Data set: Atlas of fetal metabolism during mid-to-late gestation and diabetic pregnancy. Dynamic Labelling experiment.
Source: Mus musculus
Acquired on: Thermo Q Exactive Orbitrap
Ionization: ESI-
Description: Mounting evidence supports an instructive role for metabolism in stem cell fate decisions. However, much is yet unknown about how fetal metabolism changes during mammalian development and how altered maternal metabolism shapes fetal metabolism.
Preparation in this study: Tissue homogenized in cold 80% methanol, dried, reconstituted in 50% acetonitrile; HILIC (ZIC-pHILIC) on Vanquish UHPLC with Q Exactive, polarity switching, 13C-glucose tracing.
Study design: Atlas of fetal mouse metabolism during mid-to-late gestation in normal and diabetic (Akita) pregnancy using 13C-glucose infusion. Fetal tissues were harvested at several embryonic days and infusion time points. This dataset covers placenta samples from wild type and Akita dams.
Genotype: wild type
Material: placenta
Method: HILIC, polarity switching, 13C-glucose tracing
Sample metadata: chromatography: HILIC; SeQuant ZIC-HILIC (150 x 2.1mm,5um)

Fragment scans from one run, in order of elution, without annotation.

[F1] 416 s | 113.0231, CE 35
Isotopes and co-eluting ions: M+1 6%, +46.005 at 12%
strong (>30%): 71.0125 71.0488 87.0076
medium (5-30%): 59.0124

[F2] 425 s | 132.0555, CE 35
strong (>30%): 52.6145 55.4737 58.3918 69.7728 71.0122 84.3933 115.0023

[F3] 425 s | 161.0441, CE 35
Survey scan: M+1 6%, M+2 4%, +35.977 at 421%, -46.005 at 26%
strong (>30%): 96.9648 103.0023 119.0491
medium (5-30%): 71.0125 76.0354 101.0231

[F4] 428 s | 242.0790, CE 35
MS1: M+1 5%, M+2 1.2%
strong (>30%): 78.9578 168.0421 169.0460
medium (5-30%): 111.0802 137.0959 152.9949

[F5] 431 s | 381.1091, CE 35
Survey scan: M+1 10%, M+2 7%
strong (>30%): 124.0061
weak (<5%): 79.9559

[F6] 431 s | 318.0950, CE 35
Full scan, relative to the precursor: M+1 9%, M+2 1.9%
strong (>30%): 78.9576 124.9996 171.0052
medium (5-30%): 60.9917 96.9682 124.0059 152.9945 167.0100 181.0257 182.0576 197.0209 226.0481
weak (<5%): 122.9836 126.0024 150.9784 256.0939

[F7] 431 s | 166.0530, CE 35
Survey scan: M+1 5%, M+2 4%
strong (>30%): 79.9560 166.0532
weak (<5%): 80.9638 136.0061

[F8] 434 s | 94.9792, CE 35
strong (>30%): 76.9687 94.9793

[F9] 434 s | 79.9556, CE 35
strong (>30%): 79.9560

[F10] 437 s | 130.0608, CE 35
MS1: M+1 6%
strong (>30%): 88.0390
medium (5-30%): 128.0340
weak (<5%): 112.0390

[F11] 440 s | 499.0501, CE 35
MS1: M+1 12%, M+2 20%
strong (>30%): 124.0061

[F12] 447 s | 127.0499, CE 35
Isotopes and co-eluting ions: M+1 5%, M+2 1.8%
strong (>30%): 58.9925 67.0175 68.9944 85.0279
medium (5-30%): 57.0332 71.0123 72.9918 73.0282 83.0126 101.0231 111.0076 120.1027

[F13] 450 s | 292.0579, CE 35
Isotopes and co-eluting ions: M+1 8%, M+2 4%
strong (>30%): 124.0061
medium (5-30%): 145.0605 168.0234
weak (<5%): 79.9558

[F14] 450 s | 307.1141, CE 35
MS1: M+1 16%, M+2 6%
strong (>30%): 82.0285 84.0442 143.0814 180.0866 187.0714
medium (5-30%): 71.0125 86.0234 89.0231 100.0389 101.0231 112.0391 113.0707 125.0708 130.0494 145.0607 170.0449
weak (<5%): 169.0609 237.1237

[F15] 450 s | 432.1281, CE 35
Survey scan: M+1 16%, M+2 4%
strong (>30%): 124.0061
medium (5-30%): 79.9559
weak (<5%): 187.0707

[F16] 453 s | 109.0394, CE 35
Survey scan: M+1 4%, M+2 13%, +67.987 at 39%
strong (>30%): 83.0125
medium (5-30%): 67.0175 67.0285 76.9591

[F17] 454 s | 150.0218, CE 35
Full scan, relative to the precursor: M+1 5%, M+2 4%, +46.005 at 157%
strong (>30%): 63.9610 136.0150
medium (5-30%): 90.0330 107.0488 120.9544

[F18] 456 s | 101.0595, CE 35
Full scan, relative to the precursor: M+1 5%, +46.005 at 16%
strong (>30%): 58.7881 58.8918 62.9618 66.6836 67.9099 74.7555 81.2914 83.4011 83.6940 87.5679

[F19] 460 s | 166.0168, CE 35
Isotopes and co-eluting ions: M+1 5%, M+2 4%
strong (>30%): 79.9560 80.9638
medium (5-30%): 68.9943 80.9564 81.9634 136.0063 137.0100
weak (<5%): 127.0504 138.9886 139.0254 150.0163

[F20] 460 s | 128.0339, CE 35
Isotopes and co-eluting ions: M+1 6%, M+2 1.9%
strong (>30%): 128.0340
medium (5-30%): 79.9559
weak (<5%): 82.0284 100.9866

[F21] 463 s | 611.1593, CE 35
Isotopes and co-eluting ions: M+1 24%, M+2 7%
strong (>30%): 166.0168
weak (<5%): 79.9556 124.0061 286.0597

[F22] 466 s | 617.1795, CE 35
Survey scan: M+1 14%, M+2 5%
strong (>30%): 168.0235
weak (<5%): 79.9556 124.0062 292.0799

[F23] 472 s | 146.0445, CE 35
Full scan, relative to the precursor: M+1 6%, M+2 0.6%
strong (>30%): 102.0547 128.0340 146.0445

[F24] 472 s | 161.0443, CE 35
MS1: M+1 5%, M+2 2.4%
strong (>30%): 96.9649 119.0489
medium (5-30%): 55.7664 63.5089 65.6717 70.8724 97.3753 126.6213 135.9442

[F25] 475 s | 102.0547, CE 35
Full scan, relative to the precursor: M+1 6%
strong (>30%): 72.0077 74.0234
weak (<5%): 53.5140 60.0077 74.2245 77.7240 84.7040

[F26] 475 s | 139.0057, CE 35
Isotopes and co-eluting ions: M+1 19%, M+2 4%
strong (>30%): 73.0282 78.9577
medium (5-30%): 79.9562 96.0440 113.9339
weak (<5%): 99.9249

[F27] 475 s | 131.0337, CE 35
strong (>30%): 50.6840 59.9771 68.8153 68.9942 71.6164 76.7658 82.6859 103.8150 115.0026

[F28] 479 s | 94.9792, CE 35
strong (>30%): 76.9687 94.9793

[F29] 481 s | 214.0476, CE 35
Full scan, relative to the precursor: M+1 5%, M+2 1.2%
strong (>30%): 78.9577 140.0105 214.0477
medium (5-30%): 152.9945
weak (<5%): 171.0049

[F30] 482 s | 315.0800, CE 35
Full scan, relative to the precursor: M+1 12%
strong (>30%): 146.0446 168.0267
medium (5-30%): 102.0547 128.0340

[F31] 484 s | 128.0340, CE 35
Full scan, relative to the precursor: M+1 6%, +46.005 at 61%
strong (>30%): 128.0340
weak (<5%): 63.9755 70.1040 75.9751 82.0285 119.1520

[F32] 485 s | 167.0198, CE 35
strong (>30%): 68.9943 79.9559
medium (5-30%): 62.0436 78.9578 80.9556 80.9638 95.9606 103.9490 136.8934 164.9858 167.0197

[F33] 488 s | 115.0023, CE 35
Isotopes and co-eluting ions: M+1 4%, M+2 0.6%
strong (>30%): 71.0125
medium (5-30%): 71.0490 72.0158 115.0024
weak (<5%): 73.0112 87.0074

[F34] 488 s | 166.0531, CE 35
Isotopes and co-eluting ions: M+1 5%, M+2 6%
strong (>30%): 78.9577 100.0391
medium (5-30%): 79.9561 80.9638 81.9517 140.0316
weak (<5%): 52.9549 86.9688 98.0233

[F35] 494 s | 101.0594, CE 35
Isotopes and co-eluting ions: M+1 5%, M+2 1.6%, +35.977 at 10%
strong (>30%): 51.5502 57.4616 59.7889 62.1834 68.8966 69.4349 94.0299

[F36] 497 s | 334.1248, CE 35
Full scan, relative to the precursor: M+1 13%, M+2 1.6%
strong (>30%): 96.0078 113.0343 179.0451 196.0717
medium (5-30%): 99.0551 111.0553 137.0345 153.0657 154.0611 197.0559 214.0825
weak (<5%): 59.0124 98.0234 119.0236 155.0451

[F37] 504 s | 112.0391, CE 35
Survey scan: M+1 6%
strong (>30%): 68.0492 84.0442
medium (5-30%): 112.0390

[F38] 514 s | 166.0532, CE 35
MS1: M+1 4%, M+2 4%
strong (>30%): 79.9559 166.0531
weak (<5%): 80.9638 94.0285 122.0235

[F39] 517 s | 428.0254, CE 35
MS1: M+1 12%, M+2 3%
strong (>30%): 78.9576 96.9683 110.0346 122.9840 304.0332
medium (5-30%): 134.0456 150.9790 158.9243 184.9398 192.9896
weak (<5%): 80.9619 138.9789 160.9285 174.9791 202.9506 261.0272 272.9563 428.0231

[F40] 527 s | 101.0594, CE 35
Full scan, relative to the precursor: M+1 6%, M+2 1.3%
strong (>30%): 57.0332 59.0124 60.9870 91.8610

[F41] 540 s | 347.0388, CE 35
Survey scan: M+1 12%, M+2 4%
strong (>30%): 78.9577 96.9683
medium (5-30%): 135.0299 150.9789 211.0003
weak (<5%): 138.9790 347.0388

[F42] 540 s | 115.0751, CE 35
strong (>30%): 71.0125 115.0751
medium (5-30%): 59.0124 71.0489 97.0285
weak (<5%): 79.9614

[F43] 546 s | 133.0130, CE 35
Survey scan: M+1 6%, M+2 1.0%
strong (>30%): 71.0125 115.0023 133.0129
medium (5-30%): 72.9917 89.0230

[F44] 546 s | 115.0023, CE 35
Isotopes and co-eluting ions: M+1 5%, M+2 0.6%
strong (>30%): 71.0125
medium (5-30%): 115.0023
weak (<5%): 71.0488

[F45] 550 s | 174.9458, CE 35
strong (>30%): 78.9577
medium (5-30%): 158.9242

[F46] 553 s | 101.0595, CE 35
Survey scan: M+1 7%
strong (>30%): 53.8209 62.1346 71.4998 85.8974 91.1850

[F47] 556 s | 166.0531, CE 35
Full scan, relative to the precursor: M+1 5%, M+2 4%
strong (>30%): 79.9559 166.0531
weak (<5%): 80.9638

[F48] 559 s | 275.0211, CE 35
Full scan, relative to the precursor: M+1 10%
strong (>30%): 115.0023 159.0095 275.0212
medium (5-30%): 71.0125 78.9577 196.8934 256.8960
weak (<5%): 91.9282

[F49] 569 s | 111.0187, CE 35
strong (>30%): 111.0187
medium (5-30%): 50.0308 67.0173 78.9577

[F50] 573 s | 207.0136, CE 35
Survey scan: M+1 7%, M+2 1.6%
strong (>30%): 75.0074 135.0286
medium (5-30%): 89.0230
weak (<5%): 72.9918 117.0180

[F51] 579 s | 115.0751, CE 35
strong (>30%): 71.0125 115.0751
medium (5-30%): 59.0124 71.0489
weak (<5%): 60.8944 78.0745

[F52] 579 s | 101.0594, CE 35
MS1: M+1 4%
strong (>30%): 52.6289 59.0125 97.0947 97.7669

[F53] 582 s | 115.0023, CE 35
strong (>30%): 71.0124
medium (5-30%): 71.0488 115.0022

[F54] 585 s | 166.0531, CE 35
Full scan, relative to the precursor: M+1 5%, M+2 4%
strong (>30%): 79.9559 166.0531
weak (<5%): 80.9638

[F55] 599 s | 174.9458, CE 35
strong (>30%): 78.9577
medium (5-30%): 154.9589 158.9239
weak (<5%): 80.9621 87.0774 156.0843

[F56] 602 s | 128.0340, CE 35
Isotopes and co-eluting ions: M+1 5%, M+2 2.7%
strong (>30%): 128.0340
medium (5-30%): 79.9560
weak (<5%): 82.0284 90.9782 105.8964

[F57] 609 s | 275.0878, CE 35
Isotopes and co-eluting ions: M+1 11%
strong (>30%): 78.9577 128.0341 146.0445 256.8941
medium (5-30%): 96.9685 102.0547 116.9275 127.0501 196.8954 256.8634

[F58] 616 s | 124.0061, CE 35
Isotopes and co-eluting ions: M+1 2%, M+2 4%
strong (>30%): 79.9560 124.0061
weak (<5%): 78.9107 103.9086

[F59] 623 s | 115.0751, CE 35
strong (>30%): 71.0125 115.0750
medium (5-30%): 71.0488 97.0281 104.8867
weak (<5%): 56.9299 63.0441 96.1062 102.9245 111.9653

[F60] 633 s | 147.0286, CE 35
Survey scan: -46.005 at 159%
strong (>30%): 85.0282 87.0074 129.0180 147.0282
medium (5-30%): 57.0331 59.0124 77.0613 132.9695

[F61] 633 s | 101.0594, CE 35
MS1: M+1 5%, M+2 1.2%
strong (>30%): 50.1766 56.2097 57.0332 59.1561 63.8882 91.1833 91.1878

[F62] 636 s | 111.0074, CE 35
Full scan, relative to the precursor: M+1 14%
strong (>30%): 68.9944
medium (5-30%): 76.9687 83.0226 85.0282 94.9793

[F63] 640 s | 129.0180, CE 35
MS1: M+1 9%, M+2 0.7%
strong (>30%): 85.0281
medium (5-30%): 58.9925 68.9943 129.0179

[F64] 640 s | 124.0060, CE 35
strong (>30%): 79.9561 124.0060
weak (<5%): 55.9802

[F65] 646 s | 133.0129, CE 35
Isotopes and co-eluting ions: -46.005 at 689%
strong (>30%): 71.0124 115.0023 115.9192 133.0131
medium (5-30%): 63.8858 72.9918 88.0107 89.0232 97.9894
weak (<5%): 55.9750 64.9167

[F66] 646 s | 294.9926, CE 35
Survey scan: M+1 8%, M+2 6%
strong (>30%): 111.0074
medium (5-30%): 138.9861 154.9972 199.0045 294.9932
weak (<5%): 85.0282 129.0179 136.9865 155.0147

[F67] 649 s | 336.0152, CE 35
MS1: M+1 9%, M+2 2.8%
strong (>30%): 80.9638 96.9683 124.0061 136.0061 166.0168
medium (5-30%): 78.9577 79.9560 178.0170 208.0274 220.0274 238.0384 274.8808 317.8913
weak (<5%): 58.8964 202.0161 313.1120

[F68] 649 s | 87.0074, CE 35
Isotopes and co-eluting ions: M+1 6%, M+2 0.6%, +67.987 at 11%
strong (>30%): 87.0072
medium (5-30%): 52.6663 76.7348 77.8615

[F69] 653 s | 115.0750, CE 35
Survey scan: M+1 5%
strong (>30%): 71.0124 115.0751
medium (5-30%): 71.0489 97.0280
weak (<5%): 65.9710

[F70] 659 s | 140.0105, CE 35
strong (>30%): 78.9576
medium (5-30%): 73.0283 140.0099
weak (<5%): 81.0833

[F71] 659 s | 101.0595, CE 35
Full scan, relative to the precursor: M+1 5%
strong (>30%): 57.0333 59.0125 85.0627

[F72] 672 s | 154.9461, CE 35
strong (>30%): 154.9462
weak (<5%): 76.9688 83.0124 111.0074 136.9351

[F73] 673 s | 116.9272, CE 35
strong (>30%): 116.9272
medium (5-30%): 73.0281 99.9244
weak (<5%): 60.9917 99.0074

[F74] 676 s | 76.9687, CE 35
strong (>30%): 76.9687
weak (<5%): 59.9659
